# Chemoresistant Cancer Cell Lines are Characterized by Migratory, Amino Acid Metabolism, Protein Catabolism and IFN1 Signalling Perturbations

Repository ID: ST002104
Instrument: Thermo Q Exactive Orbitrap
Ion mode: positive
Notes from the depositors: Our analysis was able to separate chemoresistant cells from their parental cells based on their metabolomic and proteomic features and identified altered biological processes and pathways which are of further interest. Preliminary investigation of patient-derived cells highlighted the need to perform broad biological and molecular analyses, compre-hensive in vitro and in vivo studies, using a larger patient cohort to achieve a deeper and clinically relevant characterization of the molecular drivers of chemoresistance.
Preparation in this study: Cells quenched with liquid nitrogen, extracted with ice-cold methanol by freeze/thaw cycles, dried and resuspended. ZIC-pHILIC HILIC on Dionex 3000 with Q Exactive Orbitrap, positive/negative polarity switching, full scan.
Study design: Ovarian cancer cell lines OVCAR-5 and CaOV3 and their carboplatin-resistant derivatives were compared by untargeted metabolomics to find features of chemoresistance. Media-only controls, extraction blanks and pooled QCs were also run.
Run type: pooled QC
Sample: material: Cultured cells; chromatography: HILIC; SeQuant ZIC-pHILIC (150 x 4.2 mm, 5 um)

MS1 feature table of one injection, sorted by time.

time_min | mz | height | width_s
15.70 | 1172.7145 | 8.5e5 | 6
15.70 | 703.8261 | 7.8e5 | 6
15.72 | 787.8072 | 1.0e6 | 5
15.72 | 871.7893 | 1.0e6 | 7
15.72 | 902.7820 | 8.3e5 | 5
15.72 | 959.8235 | 8.2e5 | 5
15.74 | 539.9153 | 3.2e6 | 9
15.74 | 729.8606 | 2.2e6 | 8
15.74 | 371.9244 | 2.1e6 | 9
15.74 | 791.8612 | 1.9e6 | 9
15.74 | 156.9849 | 1.9e6 | 16
15.74 | 309.9498 | 1.6e6 | 8
15.74 | 897.8262 | 1.6e6 | 8
15.74 | 225.9676 | 1.3e6 | 9
15.74 | 477.8872 | 1.2e6 | 9
15.74 | 1043.8094 | 1.2e6 | 7
15.74 | 589.8975 | 1.1e6 | 8
15.74 | 670.3638 | 1.1e6 | 9
15.74 | 780.8333 | 1.1e6 | 9
15.74 | 543.8624 | 9.5e5 | 9
15.74 | 1127.7861 | 9.2e5 | 6
15.74 | 739.8151 | 8.6e5 | 35
15.74 | 583.8796 | 8.6e5 | 7
15.74 | 745.8088 | 8.5e5 | 9
15.74 | 1233.7525 | 8.0e5 | 5
15.74 | 415.9139 | 7.7e5 | 10
15.74 | 280.9599 | 7.6e5 | 13
15.75 | 176.1031 | 4.3e6 | 13
15.75 | 265.9600 | 3.2e6 | 8
15.75 | 393.9321 | 2.9e6 | 8
15.75 | 437.8953 | 2.8e6 | 9
15.75 | 695.8508 | 2.3e6 | 35
15.75 | 645.8789 | 2.2e6 | 9
15.75 | 623.8972 | 2.0e6 | 8
15.75 | 813.8431 | 1.8e6 | 8
15.75 | 477.9168 | 1.7e6 | 7
15.75 | 499.8972 | 1.5e6 | 8
15.75 | 455.9326 | 1.3e6 | 9
15.75 | 712.3538 | 1.2e6 | 9
15.75 | 1149.7713 | 1.1e6 | 7
15.75 | 159.0764 | 1.1e6 | 12
15.75 | 849.3163 | 9.4e5 | 7
15.75 | 838.3264 | 9.2e5 | 10
15.75 | 751.8421 | 7.8e5 | 8
15.75 | 274.8973 | 7.6e5 | 34
15.77 | 159.9958 | 4.3e6 | 11
15.77 | 707.8790 | 2.4e6 | 8
15.77 | 561.8968 | 2.1e6 | 11
15.77 | 465.8866 | 1.4e6 | 38
15.77 | 807.3270 | 1.3e6 | 7
15.77 | 1065.7921 | 1.3e6 | 5
15.77 | 423.9428 | 1.3e6 | 11
15.77 | 981.8062 | 1.2e6 | 7
15.77 | 765.3347 | 1.2e6 | 8
15.77 | 667.8616 | 1.1e6 | 7
15.77 | 933.3017 | 1.0e6 | 11
15.77 | 346.9314 | 8.7e5 | 24
15.77 | 860.3089 | 8.3e5 | 7
15.78 | 171.9958 | 1.7e6 | 12
15.78 | 150.0139 | 1.5e6 | 13
15.78 | 634.8517 | 1.4e6 | 26
15.78 | 754.3447 | 1.0e6 | 8
15.78 | 612.8718 | 9.7e5 | 38
15.80 | 106.0500 | 3.0e6 | 11
15.80 | 128.9457 | 2.6e6 | 27
15.80 | 875.8431 | 1.4e6 | 9
15.80 | 361.9422 | 1.4e6 | 11
15.80 | 295.9707 | 1.2e6 | 12
15.80 | 681.3539 | 1.1e6 | 8
15.80 | 891.3107 | 1.1e6 | 5
15.80 | 236.9219 | 1.1e6 | 28
15.80 | 796.3361 | 8.8e5 | 8
15.80 | 86.5361 | 7.7e5 | 5
15.81 | 297.9215 | 2.1e6 | 37
15.81 | 339.9603 | 1.6e6 | 11
15.81 | 569.9255 | 1.3e6 | 11
15.81 | 723.3439 | 1.2e6 | 10
15.81 | 128.9145 | 1.2e6 | 28
15.81 | 591.9067 | 8.9e5 | 11
15.81 | 404.7341 | 7.9e5 | 43
15.81 | 340.8629 | 7.8e5 | 37
15.81 | 980.2689 | 7.6e5 | 19
15.83 | 255.9780 | 2.4e6 | 11
15.83 | 748.3307 | 1.3e6 | 26
15.83 | 363.2442 | 7.7e5 | 28
15.84 | 128.9614 | 2.5e6 | 48
15.84 | 653.9077 | 1.0e6 | 9
15.84 | 314.9029 | 9.5e5 | 33
15.84 | 466.8434 | 9.2e5 | 3
15.84 | 1096.7218 | 8.7e5 | 24
15.84 | 381.8788 | 8.4e5 | 41
15.86 | 782.7740 | 1.7e6 | 26
15.86 | 737.8882 | 9.2e5 | 7
15.86 | 675.8893 | 7.6e5 | 8
15.87 | 192.0326 | 3.2e6 | 17
15.87 | 979.7661 | 1.6e6 | 25
15.87 | 404.2328 | 1.5e6 | 32
15.87 | 874.3043 | 1.1e6 | 29
15.87 | 579.8657 | 1.1e6 | 30
15.87 | 804.7554 | 1.1e6 | 27
15.87 | 88.9789 | 9.5e5 | 7
15.87 | 257.9786 | 7.9e5 | 14
15.87 | 507.9256 | 7.8e5 | 8
15.89 | 128.9697 | 2.3e6 | 15
15.89 | 895.7847 | 2.1e6 | 24
15.89 | 381.9041 | 1.9e6 | 38
15.89 | 1031.7793 | 1.6e6 | 30
15.89 | 161.1285 | 1.5e6 | 15
15.89 | 658.7750 | 1.3e6 | 28
15.89 | 948.7901 | 1.2e6 | 11
15.89 | 916.2963 | 1.1e6 | 32
15.89 | 706.3401 | 9.1e5 | 26
15.89 | 770.3115 | 8.9e5 | 20
15.89 | 823.7959 | 8.9e5 | 28
15.90 | 1041.7666 | 1.7e6 | 19
15.90 | 154.9468 | 1.6e6 | 34
15.90 | 718.8340 | 1.3e6 | 31
15.90 | 759.3216 | 1.3e6 | 15
15.90 | 927.2865 | 1.3e6 | 17
15.90 | 190.9540 | 1.1e6 | 35
15.90 | 717.3308 | 1.0e6 | 25
15.90 | 1200.7208 | 9.8e5 | 18
15.90 | 1054.7578 | 9.1e5 | 19
15.90 | 342.8862 | 9.0e5 | 42
15.90 | 98.3106 | 8.0e5 | 24
15.90 | 1095.2496 | 8.0e5 | 22
15.92 | 358.8930 | 4.7e6 | 42
15.92 | 705.8388 | 4.5e6 | 25
15.92 | 1010.7679 | 3.0e6 | 22
15.92 | 1198.7432 | 2.5e6 | 29
15.92 | 1094.7500 | 2.1e6 | 25
15.92 | 382.9047 | 1.3e6 | 28
15.92 | 720.7747 | 1.2e6 | 31
15.92 | 398.8847 | 1.1e6 | 41
15.92 | 1167.7400 | 9.9e5 | 20
15.92 | 214.0146 | 9.5e5 | 6
15.92 | 1180.7046 | 9.0e5 | 24
15.92 | 86.5365 | 8.1e5 | 11
15.93 | 129.9569 | 5.0e6 | 53
15.93 | 208.9385 | 4.4e6 | 40
15.93 | 926.7850 | 3.9e6 | 24
15.93 | 831.8125 | 3.4e6 | 26
15.93 | 769.8103 | 2.9e6 | 24
15.93 | 990.7573 | 2.7e6 | 27
15.93 | 128.9665 | 2.2e6 | 12
15.93 | 1178.7322 | 1.5e6 | 26
15.93 | 1189.7229 | 1.5e6 | 25
15.93 | 443.9059 | 1.1e6 | 30
15.93 | 447.8497 | 1.1e6 | 33
15.93 | 88.9786 | 9.6e5 | 5
15.93 | 1053.2597 | 9.0e5 | 14
15.95 | 592.8335 | 4.5e6 | 30
15.95 | 842.8020 | 4.3e6 | 27
15.95 | 873.8033 | 3.5e6 | 25
15.95 | 811.8018 | 2.4e6 | 24
15.95 | 696.8539 | 1.1e6 | 25
15.95 | 886.7962 | 9.0e5 | 27
15.95 | 128.9179 | 7.8e5 | 6
15.96 | 676.8103 | 5.0e6 | 30
15.96 | 552.8092 | 4.5e6 | 34
15.96 | 486.8382 | 3.4e6 | 30
15.96 | 527.8875 | 3.0e6 | 38
15.96 | 698.7936 | 2.8e6 | 30
15.96 | 130.9578 | 2.8e6 | 54
15.96 | 1158.7230 | 2.7e6 | 24
15.96 | 999.7764 | 2.2e6 | 24
15.96 | 760.7921 | 2.0e6 | 29
15.96 | 611.8691 | 1.8e6 | 35
15.96 | 1021.7581 | 1.7e6 | 24
15.96 | 170.9503 | 1.2e6 | 37
15.96 | 885.2949 | 1.2e6 | 18
15.96 | 969.2765 | 1.2e6 | 23
15.96 | 1032.7664 | 1.1e6 | 29
15.96 | 320.9046 | 1.1e6 | 34
15.96 | 1012.7386 | 1.1e6 | 25
15.96 | 1125.7483 | 1.1e6 | 26
15.96 | 780.8043 | 1.0e6 | 13
15.96 | 866.7558 | 9.4e5 | 17
15.96 | 413.8604 | 9.0e5 | 20
15.96 | 791.7922 | 7.9e5 | 19
15.98 | 319.9034 | 2.1e6 | 32
15.98 | 1083.7575 | 1.9e6 | 8
15.98 | 147.9982 | 1.5e6 | 34
15.98 | 928.7569 | 1.5e6 | 23
15.98 | 1262.7141 | 1.3e6 | 14
15.98 | 1116.7449 | 1.3e6 | 24
15.98 | 359.9219 | 1.2e6 | 25
15.98 | 128.9909 | 1.0e6 | 23
15.98 | 854.2945 | 8.8e5 | 18
15.99 | 906.7757 | 4.1e6 | 28
15.99 | 801.8146 | 2.6e6 | 30
15.99 | 853.7934 | 2.4e6 | 28
15.99 | 957.7847 | 2.3e6 | 24
15.99 | 685.8284 | 2.2e6 | 26
15.99 | 88.9789 | 9.6e5 | 6
15.99 | 169.9799 | 7.7e5 | 24
16.01 | 508.8466 | 5.2e6 | 34
16.01 | 674.8377 | 3.7e6 | 28
16.01 | 663.8475 | 3.3e6 | 28
16.01 | 727.8206 | 3.3e6 | 25
